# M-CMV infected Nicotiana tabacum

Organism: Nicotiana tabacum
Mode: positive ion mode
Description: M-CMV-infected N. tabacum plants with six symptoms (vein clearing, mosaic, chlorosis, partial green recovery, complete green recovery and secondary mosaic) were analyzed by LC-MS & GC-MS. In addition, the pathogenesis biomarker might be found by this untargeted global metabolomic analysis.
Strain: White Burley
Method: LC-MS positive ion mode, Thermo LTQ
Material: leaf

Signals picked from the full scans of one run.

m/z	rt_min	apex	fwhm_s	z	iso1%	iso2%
638.1	5.07	5.7e4	2	-	-	-
327.4	5.07	4.4e4	3	-	-	-
597.6	5.07	2.8e4	2	-	-	-
571.4	5.07	1.6e4	3	-	-	-
122.2	5.07	1.6e4	17	-	-	-
503.5	5.07	1.5e4	4	-	-	-
865.0	5.07	1.4e4	10	1	76	-
481.5	5.07	1.3e4	5	-	-	-
671.4	5.07	1.3e4	5	-	-	-
441.3	5.07	1.3e4	6	-	-	-
814.9	5.07	1.1e4	7	-	-	-
862.1	5.07	1.1e4	4	-	-	-
581.6	5.07	1.1e4	3	-	-	-
539.4	5.07	1.0e4	6	-	-	-
598.4	5.08	3.5e4	2	-	-	-
603.5	5.08	3.4e4	3	1	45	-
592.4	5.08	3.3e4	2	1	54	-
290.2	5.08	1.2e4	3	-	-	-
843.6	5.08	1.1e4	3	-	-	-
344.4	5.08	5.6e4	5	-	-	-
584.6	5.08	2.2e4	5	-	-	-
957.7	5.08	2.2e4	4	-	-	-
699.4	5.08	1.7e4	6	-	-	-
491.4	5.08	1.6e4	9	-	-	-
467.6	5.08	1.4e4	3	-	-	-
595.4	5.08	1.4e4	5	-	-	-
429.4	5.08	1.4e4	11	-	-	-
565.6	5.08	1.3e4	7	-	-	-
575.4	5.08	1.2e4	8	-	-	-
689.6	5.08	1.2e4	3	-	-	-
878.9	5.08	1.0e4	5	-	-	-
659.4	5.09	4.6e4	3	1	45	17
376.3	5.09	2.6e4	5	-	-	-
945.8	5.09	2.3e4	4	-	-	-
422.3	5.09	1.9e4	2	-	-	-
250.1	5.09	1.6e4	4	-	-	-
940.3	5.09	1.6e4	3	-	-	-
601.6	5.09	1.3e4	4	-	-	-
359.4	5.10	6.1e4	2	-	-	-
567.4	5.10	5.3e4	3	1	37	-
381.4	5.10	4.9e4	2	1	35	-
609.6	5.10	3.8e4	1	1	54	-
728.2	5.10	2.2e4	2	-	-	-
122.9	5.10	2.0e4	28	-	-	-
655.5	5.10	1.4e4	9	-	-	-
292.3	5.10	1.3e4	3	-	-	-
933.6	5.10	1.1e4	6	-	-	-
719.7	5.10	1.0e4	5	-	-	-
683.5	5.10	1.0e4	3	-	-	-
297.3	5.11	2.9e4	5	-	-	-
320.3	5.11	1.8e4	3	-	-	-
709.8	5.11	1.7e4	5	-	-	-
403.4	5.11	1.6e4	8	-	-	-
262.3	5.11	1.3e4	2	-	-	-
675.8	5.11	1.2e4	7	-	-	-
445.4	5.11	1.1e4	13	-	-	-
352.3	5.11	4.1e4	5	-	-	-
710.4	5.11	2.8e4	2	1	41	-
402.5	5.11	2.6e4	4	-	-	-
254.2	5.11	2.6e4	2	-	-	-
882.6	5.11	1.9e4	9	-	-	-
513.5	5.11	1.3e4	6	-	-	-
694.9	5.11	1.2e4	3	-	-	-
613.6	5.11	1.1e4	4	-	-	-
535.5	5.11	1.1e4	6	-	-	-
606.6	5.12	3.5e4	2	-	-	-
650.9	5.12	2.3e4	2	-	-	-
685.6	5.12	1.8e4	5	-	-	-
527.6	5.12	1.7e4	5	-	-	-
605.7	5.12	1.6e4	6	-	-	-
530.5	5.12	1.2e4	4	-	-	-
670.6	5.12	1.1e4	9	-	-	-
665.5	5.12	1.1e4	13	-	-	-
440.6	5.13	5.1e4	2	-	-	-
436.4	5.13	4.2e4	2	-	-	-
441.5	5.13	3.8e4	3	-	-	-
511.5	5.13	3.2e4	2	1	47	-
506.4	5.13	3.1e4	2	-	-	-
593.6	5.13	1.5e4	10	1	62	-
728.8	5.13	1.2e4	4	-	-	-
570.5	5.13	1.0e4	9	-	-	-
751.7	5.13	4.0e4	2	-	-	-
460.3	5.13	3.9e4	2	-	-	-
90.9	5.13	3.8e4	34	-	-	-
453.3	5.13	3.3e4	2	1	29	-
507.4	5.13	3.1e4	2	-	-	-
577.2	5.13	3.0e4	2	-	-	-
253.2	5.13	2.5e4	4	-	-	-
446.4	5.13	2.5e4	2	-	-	-
461.4	5.13	2.2e4	2	-	-	-
759.5	5.13	2.0e4	2	-	-	-
744.8	5.13	2.0e4	5	-	-	-
866.7	5.13	1.9e4	4	-	-	-
588.4	5.13	1.6e4	9	-	-	-
447.3	5.13	1.5e4	2	-	-	-
785.6	5.13	1.5e4	5	-	-	-
714.5	5.13	1.4e4	6	-	-	-
268.3	5.13	1.4e4	8	-	-	-
725.4	5.13	1.3e4	5	-	-	-
784.4	5.13	1.2e4	4	-	-	-
